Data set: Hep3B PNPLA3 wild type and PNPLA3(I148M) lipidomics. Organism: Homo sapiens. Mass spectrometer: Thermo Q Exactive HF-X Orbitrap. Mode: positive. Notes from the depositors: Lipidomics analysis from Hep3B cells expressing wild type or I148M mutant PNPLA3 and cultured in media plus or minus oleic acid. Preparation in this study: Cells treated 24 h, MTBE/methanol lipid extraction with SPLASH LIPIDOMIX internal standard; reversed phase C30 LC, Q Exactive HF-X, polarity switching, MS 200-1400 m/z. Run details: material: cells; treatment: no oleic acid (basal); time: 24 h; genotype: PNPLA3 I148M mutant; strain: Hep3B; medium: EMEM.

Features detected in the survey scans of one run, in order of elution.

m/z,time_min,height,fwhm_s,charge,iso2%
764.639,14.71,8.5e5,6,1,-
615.487,14.71,7.9e5,206,-,-
587.548,14.72,1.1e6,19,-,-
894.617,14.72,7.8e5,14,-,-
1584.195,14.72,7.2e5,5,1,99
841.650,14.74,6.1e6,31,1,-
807.635,14.74,4.3e6,15,1,15
804.634,14.74,1.5e6,8,1,-
662.572,14.74,1.4e6,10,1,-
1510.932,14.74,7.6e5,5,1,-
667.527,14.74,7.0e5,10,1,-
756.551,14.74,6.6e5,15,-,-
1328.878,14.75,1.4e6,8,1,48
1333.833,14.75,1.4e6,7,1,42
689.590,14.75,7.9e5,7,-,-
712.587,14.75,6.4e5,5,-,-
1311.851,14.77,2.6e6,8,1,41
844.607,14.79,3.7e6,27,1,14
780.552,14.79,7.8e5,32,1,-
863.633,14.79,7.2e5,27,-,-
758.222,14.79,6.4e5,22,1,-
1251.828,14.79,6.0e5,9,-,-
1124.764,14.79,6.0e5,9,1,-
988.729,14.80,1.7e6,9,1,16
1027.912,14.81,9.8e5,27,-,-
708.609,14.81,7.6e5,28,-,-
725.687,14.81,6.4e5,32,-,-
1307.857,14.83,9.4e5,6,1,52
568.566,14.83,7.1e5,5,-,-
482.405,14.84,1.6e6,311,-,-
669.545,14.84,6.2e5,5,-,-
686.572,14.86,6.3e6,6,1,-
691.527,14.86,4.1e6,6,1,-
707.499,14.86,2.3e6,6,1,-
341.305,14.86,8.4e5,6,-,-
723.601,14.88,3.6e6,26,-,-
745.656,14.89,3.6e6,24,1,13
729.661,14.89,2.1e6,21,1,-
707.605,14.89,1.5e6,31,-,-
1028.918,14.89,8.7e5,23,1,-
1006.860,14.89,7.9e5,32,1,-
860.615,14.91,8.8e5,19,1,-
271.151,14.92,6.7e5,20,-,-
776.616,14.94,5.1e6,23,1,14
654.579,14.94,9.9e5,7,1,-
734.605,14.94,9.0e5,24,1,-
632.597,14.94,8.9e5,6,1,-
832.697,14.94,6.3e5,19,1,-
1151.814,14.95,3.0e6,7,1,25
1156.769,14.95,2.4e6,7,1,32
724.605,14.95,1.8e6,27,-,-
1116.777,14.95,9.2e5,6,1,-
614.587,14.95,9.0e5,5,1,-
630.618,14.95,8.6e5,7,-,-
631.621,14.95,6.0e5,6,-,-
688.587,14.97,6.4e6,7,1,11
693.543,14.97,5.0e6,7,1,13
709.517,14.98,2.4e6,7,1,15
831.694,14.98,1.4e6,17,-,-
671.561,14.98,1.2e6,7,1,-
902.816,15.00,2.1e6,4,1,-
876.801,15.00,1.6e6,4,1,-
868.606,15.00,8.1e5,15,1,-
415.320,15.00,6.3e5,7,-,-
714.603,15.01,4.7e6,7,1,13
761.651,15.01,3.7e6,21,1,-
719.558,15.03,3.6e6,6,1,19
735.532,15.03,1.5e6,6,1,17
1005.855,15.03,1.1e6,31,-,-
818.646,15.03,9.7e5,7,1,-
697.577,15.03,8.9e5,7,1,-
794.567,15.04,2.2e6,8,1,-
631.566,15.04,2.0e6,7,1,18
796.664,15.04,1.9e6,7,1,14
819.593,15.04,1.8e6,17,-,-
821.651,15.04,1.7e6,9,-,-
828.692,15.04,1.3e6,6,-,-
822.636,15.07,2.9e6,21,1,17
1484.919,15.07,2.6e6,7,1,36
1337.867,15.09,1.9e6,5,1,49
227.070,15.09,1.4e6,301,-,-
1354.893,15.09,1.0e6,7,1,40
537.535,15.09,9.7e5,243,-,-
818.590,15.10,3.2e6,19,-,-
829.685,15.10,1.4e6,12,1,-
680.480,15.12,1.7e6,17,-,-
848.613,15.12,1.6e6,8,1,-
1160.002,15.13,6.6e6,6,1,33
1281.840,15.13,6.2e6,6,1,33
1150.782,15.13,1.9e6,6,1,44
1201.992,15.13,1.4e6,7,1,40
1175.977,15.13,7.9e5,5,1,-
1181.062,15.15,7.3e6,6,1,40
607.470,15.15,4.3e6,8,1,14
1155.047,15.15,3.4e6,6,1,37
1303.821,15.15,9.0e5,6,1,-
1207.078,15.16,6.7e6,7,1,34
595.529,15.16,2.6e6,8,1,10
688.587,15.16,2.3e6,7,1,20
668.617,15.16,1.2e6,62,-,-
